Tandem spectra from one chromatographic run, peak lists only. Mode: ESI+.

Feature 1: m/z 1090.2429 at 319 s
86.1004 | 0.419 / 120.0838 | 1.000 / 136.0784 | 0.727 / 169.1378 | 0.806 / 183.1524 | 0.462 / 197.1344 | 0.653 / 217.1390 | 0.475 / 226.1244 | 0.438 / 245.1347 | 0.436 / 730.9684 | 0.504

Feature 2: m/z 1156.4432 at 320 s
120.0837 | 0.854 / 136.0793 | 0.704 / 169.1381 | 0.536 / 197.1333 | 0.539 / 217.1386 | 0.870 / 231.1758 | 0.637 / 233.1014 | 1.000 / 245.1345 | 0.627 / 730.9682 | 0.594 / 1151.7198 | 0.716

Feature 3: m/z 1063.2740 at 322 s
86.0997 | 0.358 / 120.0837 | 1.000 / 136.0780 | 0.713 / 169.1377 | 0.459 / 183.1535 | 0.350 / 197.1337 | 0.501 / 217.1383 | 0.381 / 231.1756 | 0.405 / 233.1025 | 0.386 / 395.2354 | 0.470

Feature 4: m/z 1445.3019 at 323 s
217.1387 | 0.689 / 226.1595 | 0.488 / 233.0997 | 0.598 / 245.1338 | 0.588 / 441.3156 | 0.704 / 730.9672 | 1.000 / 731.4666 | 0.859 / 893.4408 | 0.565 / 1151.7146 | 0.949 / 1152.7202 | 0.584

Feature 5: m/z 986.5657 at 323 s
86.0990 | 0.347 / 120.0839 | 0.850 / 136.0786 | 1.000 / 169.1373 | 0.572 / 197.1323 | 0.458 / 231.1750 | 0.533 / 258.1135 | 0.457 / 292.1364 | 0.451 / 730.9709 | 0.378 / 731.4702 | 0.398

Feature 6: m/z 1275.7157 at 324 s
227.1083 | 0.318 / 326.1801 | 0.263 / 455.2753 | 0.246 / 475.2313 | 1.000 / 476.2336 | 0.186 / 583.3373 | 0.529 / 584.3394 | 0.239 / 638.3616 | 0.306 / 1032.6307 | 0.287 / 1057.5568 | 0.380

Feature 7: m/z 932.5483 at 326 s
136.0791 | 1.000 / 169.1371 | 0.716 / 197.1325 | 0.521 / 211.1476 | 0.487 / 231.1743 | 0.758 / 441.3138 | 0.501 / 667.8587 | 0.427 / 730.9661 | 0.467 / 801.4504 | 0.513 / 914.5332 | 0.707

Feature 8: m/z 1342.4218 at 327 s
227.1072 | 0.337 / 326.1758 | 0.294 / 475.2296 | 1.000 / 476.2325 | 0.234 / 583.3361 | 0.744 / 584.3376 | 0.209 / 638.3638 | 0.305 / 1032.6249 | 0.313 / 1057.5593 | 0.510 / 1058.5632 | 0.297

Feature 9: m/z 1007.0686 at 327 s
201.1269 | 0.480 / 227.1068 | 0.734 / 300.1967 | 0.560 / 326.1764 | 0.493 / 340.1677 | 0.596 / 453.2527 | 0.452 / 475.2300 | 0.933 / 583.3353 | 1.000 / 638.3624 | 0.454 / 933.5590 | 0.423

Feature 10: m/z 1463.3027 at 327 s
217.1371 | 0.394 / 231.1751 | 0.367 / 441.3169 | 0.576 / 730.9686 | 1.000 / 731.4676 | 0.856 / 731.9739 | 0.371 / 1094.6870 | 0.400 / 1151.7162 | 0.805 / 1152.7234 | 0.542 / 1460.9261 | 0.602

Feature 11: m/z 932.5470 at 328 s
136.0786 | 1.000 / 169.1366 | 0.543 / 197.1322 | 0.385 / 231.1742 | 0.592 / 258.1129 | 0.352 / 292.1338 | 0.337 / 441.3152 | 0.392 / 667.8593 | 0.339 / 801.4512 | 0.349 / 914.5323 | 0.487

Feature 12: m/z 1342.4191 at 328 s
227.1075 | 0.412 / 326.1769 | 0.237 / 455.2737 | 0.201 / 475.2301 | 1.000 / 476.2308 | 0.253 / 583.3343 | 0.719 / 584.3347 | 0.201 / 638.3623 | 0.358 / 1032.6240 | 0.243 / 1057.5596 | 0.473

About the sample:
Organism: Bos taurus (cow) with fermenting bacteria
Instrument: maXis
Study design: Metabolite profiling of commercial and homemade yogurts, milk with yogurt culture, and organic milk from a food metabolomics class project. Samples differ by product type and brand, with a few runs of solvent blanks and standards.
Sample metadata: material: yogurt; extract: ethanol-water (19:1); method: C18 reverse phase, positive ESI, maXis Impact; brand: Kroger
Title: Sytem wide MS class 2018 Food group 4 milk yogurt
